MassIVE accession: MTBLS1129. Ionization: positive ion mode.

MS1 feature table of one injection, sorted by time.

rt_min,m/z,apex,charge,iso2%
6.76,239.966,8.4e3,-,-
6.76,634.453,8.1e3,1,-
6.76,421.272,7.9e3,1,-
6.76,478.389,3.1e3,1,-
6.76,609.343,2.7e3,-,-
6.76,236.073,2.2e3,-,-
6.76,272.933,5.9e3,-,-
6.76,125.086,4.5e3,-,-
6.76,386.362,2.9e3,-,-
6.77,542.440,1.6e4,1,7
6.77,604.405,6.2e3,-,-
6.77,543.440,5.1e3,-,-
6.77,590.426,9.4e3,1,11
6.78,282.907,4.3e3,-,-
6.78,595.381,2.5e3,1,-
6.79,546.401,9.4e3,1,-
6.79,426.356,4.0e3,-,-
6.79,359.242,2.2e3,-,-
6.80,677.339,4.1e3,1,23
6.80,551.354,2.9e3,1,-
6.80,238.943,2.3e3,-,-
6.80,394.269,9.3e3,1,-
6.80,534.392,2.4e3,-,-
6.80,372.284,2.3e3,-,-
6.81,125.082,5.0e3,-,-
6.81,507.326,4.6e3,-,-
6.81,502.371,6.0e3,1,-
6.81,560.380,4.7e3,-,-
6.82,226.157,3.8e3,-,-
6.82,644.377,2.9e3,-,-
6.82,173.132,2.1e3,-,-
6.83,458.347,3.7e3,-,-
6.83,266.935,2.2e3,-,-
6.83,358.197,1.8e4,-,-
6.83,359.204,8.0e3,1,-
6.83,463.302,5.3e3,-,-
6.84,472.362,2.9e3,-,-
6.84,419.276,7.3e3,1,-
6.84,82.018,2.9e3,-,-
6.84,331.223,2.4e3,-,-
6.84,257.975,2.2e3,-,-
6.85,375.250,7.7e3,1,-
6.85,275.912,2.1e3,-,-
6.85,273.914,4.4e3,-,-
6.85,231.907,3.4e3,-,-
6.85,428.334,3.3e3,-,-
6.86,452.314,5.9e3,1,-
6.87,346.270,1.2e4,1,-
6.87,324.290,9.6e3,1,-
6.87,370.271,9.4e3,1,-
6.87,362.243,3.7e3,-,-
6.87,82.014,2.6e3,-,-
6.87,496.376,2.2e3,-,-
6.87,472.401,4.0e3,1,-
6.87,169.046,3.5e3,-,-
6.87,348.290,3.4e3,1,-
6.88,369.122,2.5e3,-,-
6.89,341.304,1.4e4,1,-
6.89,360.361,1.2e4,1,-
6.89,504.307,4.2e3,-,-
6.89,330.245,5.6e3,-,-
6.89,260.638,3.4e3,-,-
6.89,354.282,3.1e3,-,-
6.90,125.083,4.6e3,-,-
6.90,428.745,1.4e4,-,-
6.90,370.355,3.8e3,-,-
6.90,391.282,3.1e3,1,-
6.90,512.325,2.6e3,-,-
6.90,466.327,2.6e3,-,-
6.90,603.537,2.4e3,1,-
6.91,104.107,1.0e4,-,-
6.91,281.662,7.0e3,2,-
6.91,608.323,2.4e3,-,-
6.91,290.906,2.3e3,-,-
6.91,546.354,7.4e3,1,-
6.92,229.139,4.0e3,-,-
6.92,160.984,2.7e3,-,-
6.93,239.969,6.9e3,-,-
6.93,440.372,3.0e3,-,-
6.93,472.364,2.9e3,-,-
6.94,117.959,2.6e3,-,-
6.94,126.994,3.1e3,-,-
6.95,433.255,2.7e3,-,-
6.95,239.966,6.8e3,-,-
6.96,476.368,3.3e3,-,-
6.96,277.216,2.2e3,-,-
6.96,396.285,3.0e3,1,-
6.97,308.258,2.2e3,-,-
6.97,273.917,4.9e3,-,-
6.97,788.612,3.6e3,-,-
6.97,371.174,2.6e3,-,-
6.97,166.106,2.4e3,-,-
6.98,309.203,1.0e4,1,-
6.98,223.987,2.1e3,-,-
6.98,450.290,4.2e3,-,-
6.98,341.266,2.9e3,-,-
6.98,256.954,2.6e3,-,-
6.98,478.327,2.4e3,1,-
6.99,389.230,2.7e3,-,-
6.99,297.239,4.5e3,-,-
6.99,195.993,2.4e3,-,-
6.99,516.391,2.1e3,-,-
7.00,115.963,6.0e3,-,-
7.00,311.298,4.3e3,-,-
7.00,229.139,3.9e3,-,-
7.00,166.103,2.3e3,-,-
7.00,125.085,5.3e3,-,-
7.00,644.493,2.4e3,1,-
7.01,188.919,1.1e4,-,-
7.01,101.952,1.0e4,-,-
7.01,318.878,1.0e4,-,-
7.01,231.908,7.1e3,-,-
7.01,151.035,5.4e3,-,-
7.01,77.040,4.5e3,-,-
7.01,212.071,3.9e3,-,-
7.01,204.887,2.1e3,-,-
7.02,285.241,1.3e4,1,-
7.02,387.206,1.1e4,-,-
7.02,339.290,8.8e3,1,-
7.02,441.187,8.2e3,1,-
7.02,549.249,4.5e3,-,-
7.02,191.616,2.9e3,-,-
7.02,603.534,2.9e3,-,-
7.02,167.549,2.3e3,-,-
7.02,329.158,2.3e3,-,-
7.02,475.280,9.6e3,1,-
7.02,448.291,4.0e3,-,-
7.02,810.594,2.5e3,-,-
7.02,171.104,2.2e3,-,-
7.02,403.231,2.1e3,-,-
7.03,600.467,3.3e3,1,-
7.03,477.227,1.5e4,1,-
7.03,566.275,7.6e3,1,-
7.03,518.254,5.4e3,-,-
7.03,421.268,4.5e3,1,-
7.03,588.256,4.4e3,-,-
7.03,273.166,3.7e3,-,-
7.03,399.216,3.4e3,-,-
7.03,500.244,3.2e3,-,-
7.03,550.300,2.2e3,-,-
7.03,589.178,2.1e3,-,-
7.04,538.244,9.7e3,1,42
7.04,269.643,8.0e3,2,-
7.04,310.310,6.2e3,-,-
7.04,461.262,6.0e3,1,-
7.04,501.297,5.6e3,2,-
7.04,583.263,3.2e3,-,-
7.04,258.130,3.2e3,-,-
7.04,290.137,2.7e3,-,-
7.04,302.615,3.3e3,-,-
7.05,522.317,1.0e4,2,-
7.05,239.966,4.3e3,-,-
7.05,556.444,4.0e3,-,-
7.05,541.290,2.2e3,2,-
7.06,562.326,1.4e4,1,12
7.06,290.669,1.3e4,2,-
7.06,487.278,1.1e4,-,-
7.06,546.593,7.0e3,-,-
7.06,315.648,3.7e3,2,-
7.06,530.378,3.3e3,-,-
7.06,646.280,2.6e3,-,-
7.06,303.192,2.5e3,2,-
7.06,291.645,2.2e3,-,-
7.06,333.624,2.2e3,2,-
7.06,280.095,2.1e3,-,-
7.06,524.785,1.7e4,-,-
7.06,323.639,1.0e4,2,-
7.06,506.360,1.0e4,1,-
7.06,543.345,9.2e3,2,-
7.06,625.312,8.0e3,-,-
7.06,631.324,5.7e3,1,-
7.06,282.669,5.7e3,-,-
7.06,592.346,5.3e3,1,24
7.06,626.301,4.9e3,1,29
7.06,614.336,3.4e3,1,-
7.06,554.333,2.5e3,2,-
7.06,552.332,2.3e3,2,-
7.06,283.175,2.2e3,-,-
7.07,735.415,1.3e4,1,-
7.07,332.625,4.4e3,2,-
7.07,294.188,3.2e3,2,-
7.07,311.162,2.7e3,-,-
7.07,512.416,4.9e3,1,-
7.07,630.305,2.8e3,-,-
7.09,370.365,1.2e4,1,-
7.09,355.283,8.9e3,1,-
7.09,166.104,2.3e3,-,-
7.09,468.389,4.2e3,-,-
7.09,473.345,2.8e3,-,-
7.10,239.966,5.3e3,1,-
7.10,232.890,3.8e3,-,-
7.10,354.280,3.1e3,-,-
7.10,272.936,3.6e3,-,-
7.11,354.286,3.6e3,-,-
7.11,424.364,2.3e3,-,-
7.11,442.389,5.0e3,1,-
7.11,468.441,4.7e3,1,-
7.11,429.318,4.2e3,-,-
7.11,309.135,2.7e3,-,-
7.11,372.280,2.4e3,-,-
7.11,235.206,2.2e3,-,-
7.12,385.292,4.7e3,-,-
7.12,603.530,2.9e3,-,-
7.12,363.312,2.4e3,-,-
7.12,407.339,2.3e3,-,-
7.13,280.263,6.2e3,1,-
7.13,229.139,4.4e3,-,-
7.13,341.267,8.3e3,1,-
7.13,508.340,7.6e3,-,-
7.13,396.383,7.0e3,1,-
7.13,297.240,5.9e3,1,-
7.14,272.933,3.1e3,-,-
7.15,367.197,2.7e3,-,-
7.15,329.269,1.0e4,1,-
7.15,221.120,9.3e3,2,-
7.15,487.236,5.8e3,1,-
7.15,441.238,5.3e3,1,-
7.15,400.304,2.9e3,-,-
7.15,497.172,2.4e3,-,-
7.15,204.624,2.4e3,2,-
7.15,193.116,2.2e3,-,-
7.16,550.388,1.6e4,1,5
7.16,311.256,1.4e4,1,-
7.16,184.113,1.3e4,2,-
7.16,237.222,1.1e4,-,-
7.16,570.470,1.0e4,1,-
7.16,219.210,3.5e3,-,-
7.16,430.208,3.1e3,-,-
7.16,397.243,3.1e3,-,-
7.16,334.205,2.8e3,-,-
7.16,221.620,2.6e3,-,-
7.16,294.670,2.1e3,2,-
7.16,344.261,1.5e4,1,8
7.16,351.252,6.0e3,1,-
7.16,450.314,5.3e3,1,-
7.16,466.335,2.2e3,-,-
7.17,266.935,2.4e3,-,-
7.17,284.913,2.2e3,-,-
7.18,421.274,2.4e3,-,-
7.19,225.911,6.9e3,-,-
7.19,527.317,3.1e3,-,-
7.19,478.328,2.3e3,-,-
7.19,124.958,3.3e3,-,-
7.19,508.304,2.8e3,-,-
7.19,166.104,2.6e3,-,-
7.19,564.261,2.2e3,-,-
7.19,82.018,2.2e3,-,-
7.20,261.130,6.0e3,-,-
7.20,485.112,4.0e3,-,-
7.20,396.286,2.6e3,-,-
7.20,412.777,2.1e3,-,-
7.21,526.314,1.3e4,-,-
7.21,166.108,3.1e3,-,-
7.21,285.221,5.4e3,1,-
7.21,325.199,4.4e3,-,-
7.21,409.166,4.2e3,-,-
7.21,471.132,2.7e3,-,-
7.21,282.635,2.2e3,-,-
7.22,359.150,1.1e4,1,-
7.22,471.139,3.4e3,-,-
7.22,548.297,3.4e3,-,-
7.23,504.281,7.4e3,1,-
7.23,300.288,5.9e3,1,-
7.23,751.396,5.7e3,1,-
7.23,354.282,3.9e3,-,-
7.24,466.549,8.2e3,-,-
7.24,439.237,5.9e3,1,-
7.24,490.325,4.4e3,-,-
7.24,294.314,3.9e3,1,-
7.24,522.247,3.6e3,1,46
7.24,550.281,2.2e3,1,-
7.24,337.274,9.8e3,-,-
7.24,252.643,9.0e3,2,-
7.24,263.237,8.0e3,1,-
7.24,355.283,5.8e3,-,-
7.24,461.233,3.4e3,-,-
7.24,377.263,3.2e3,1,-
7.24,245.227,3.2e3,-,-
7.24,166.103,2.7e3,-,-
7.24,253.649,2.2e3,-,-
7.25,733.397,6.3e3,1,-
7.25,530.358,6.0e3,1,-
7.26,209.119,9.6e3,2,-
7.26,274.673,6.6e3,2,-
7.26,463.237,5.9e3,1,-
7.26,273.667,4.4e3,2,-
7.26,343.192,3.1e3,-,-
7.26,721.401,2.7e3,1,-
7.26,284.910,2.3e3,-,-
7.26,236.070,2.2e3,-,-
7.26,287.236,4.2e3,-,-
7.26,374.302,3.8e3,-,-
7.26,425.214,3.1e3,-,-
7.27,239.966,3.6e3,-,-
7.27,445.119,3.7e3,1,-
7.27,501.086,2.7e3,1,42
7.28,388.391,6.3e3,1,-
7.28,282.277,3.5e3,-,-
7.28,167.986,3.2e3,-,-
7.29,399.769,4.6e3,-,-
7.29,197.172,1.4e4,-,-
7.29,460.416,8.5e3,1,8
7.29,301.201,7.0e3,1,-
7.29,385.165,6.3e3,1,-
7.29,447.134,4.4e3,-,-
7.29,243.210,2.8e3,-,-
7.30,478.387,6.7e3,1,-
7.30,384.312,2.1e3,-,-
7.31,751.411,1.1e4,1,-
7.31,752.520,3.7e3,-,-
7.32,492.344,9.8e3,-,-
7.32,504.401,2.2e3,-,-
7.33,265.250,2.9e3,-,-
7.33,789.610,2.8e3,-,-
7.34,374.258,1.7e4,2,-
7.34,319.195,1.6e4,1,-
7.34,423.258,1.2e4,1,-
7.34,456.228,1.1e4,1,-
7.34,393.229,8.7e3,1,-
7.34,189.130,8.3e3,2,-
7.34,206.106,6.9e3,2,-
7.34,507.216,5.8e3,-,-
7.34,411.203,5.3e3,1,-
7.34,523.189,4.5e3,-,-
7.34,360.221,4.3e3,-,-
7.34,539.165,3.7e3,1,108
7.34,461.217,3.6e3,1,-
7.34,536.405,3.3e3,-,-
7.34,534.389,3.1e3,-,-
7.34,524.203,2.5e3,-,-
7.34,479.190,2.5e3,-,-
7.34,671.454,2.4e3,-,-
7.35,366.269,3.4e3,2,-
7.35,207.105,3.1e3,-,-
7.35,548.406,2.2e3,1,-
7.35,427.286,9.7e3,-,-
7.35,650.438,2.2e3,1,-
7.36,733.399,2.2e3,-,-
7.36,702.537,2.3e3,-,-
7.37,398.300,3.1e3,-,-
7.37,145.954,3.4e3,-,-
7.38,326.305,1.4e4,1,-
7.38,340.393,5.7e3,-,-
7.38,472.362,4.6e3,-,-
7.38,348.286,4.5e3,1,-
7.38,236.073,2.4e3,-,-
7.38,508.435,3.8e3,1,-
7.38,311.255,3.7e3,-,-
7.39,554.475,2.4e3,-,-
7.39,658.509,2.2e3,1,-
7.39,184.985,1.2e4,1,-
7.39,516.388,3.2e3,-,-
7.39,299.258,3.1e3,-,-
7.40,217.104,8.2e3,-,-
7.40,305.247,3.7e3,1,-
7.40,91.008,2.3e3,-,-
7.41,186.981,5.4e3,-,-
7.41,437.193,5.3e3,-,-
7.41,478.328,2.7e3,-,-
7.41,461.286,2.5e3,-,-
7.41,735.416,9.6e3,1,15
7.41,143.959,8.1e3,-,-
7.41,490.425,3.4e3,-,-
7.41,751.396,2.4e3,1,-
7.42,614.482,2.8e3,1,-
7.42,578.417,2.2e3,-,-
7.43,337.104,4.2e3,-,-
7.43,201.975,3.8e3,-,-
7.43,163.098,2.7e3,-,-
7.44,125.085,7.5e3,-,-
7.44,570.457,3.3e3,1,-
7.44,236.073,2.6e3,-,-
7.44,308.190,9.1e3,1,-
7.44,326.163,5.1e3,-,-
7.44,333.239,4.2e3,1,-
7.44,166.104,3.4e3,-,-
7.44,399.305,2.7e3,-,-
7.44,258.130,2.7e3,-,-
7.44,328.157,2.2e3,-,-
7.45,111.020,2.3e3,-,-
7.46,694.466,2.5e3,-,-
7.46,566.454,2.4e3,-,-
7.46,427.303,5.3e3,-,-
7.46,725.560,4.5e3,-,-
7.46,563.347,2.2e3,1,-
7.47,453.159,4.0e3,1,41
7.47,717.415,3.9e3,1,-
7.47,497.150,3.9e3,1,31
7.47,526.430,3.5e3,1,-
7.47,452.172,3.5e3,-,-
7.47,280.095,3.3e3,-,-
7.47,470.421,3.0e3,-,-
7.47,220.023,2.5e3,-,-
7.47,115.053,2.1e3,-,-
7.47,435.180,1.2e4,1,-
7.47,293.225,5.5e3,1,-
7.47,725.550,4.8e3,1,-
7.47,497.155,3.6e3,-,-
7.47,382.165,3.2e3,-,-
7.47,247.167,3.2e3,-,-
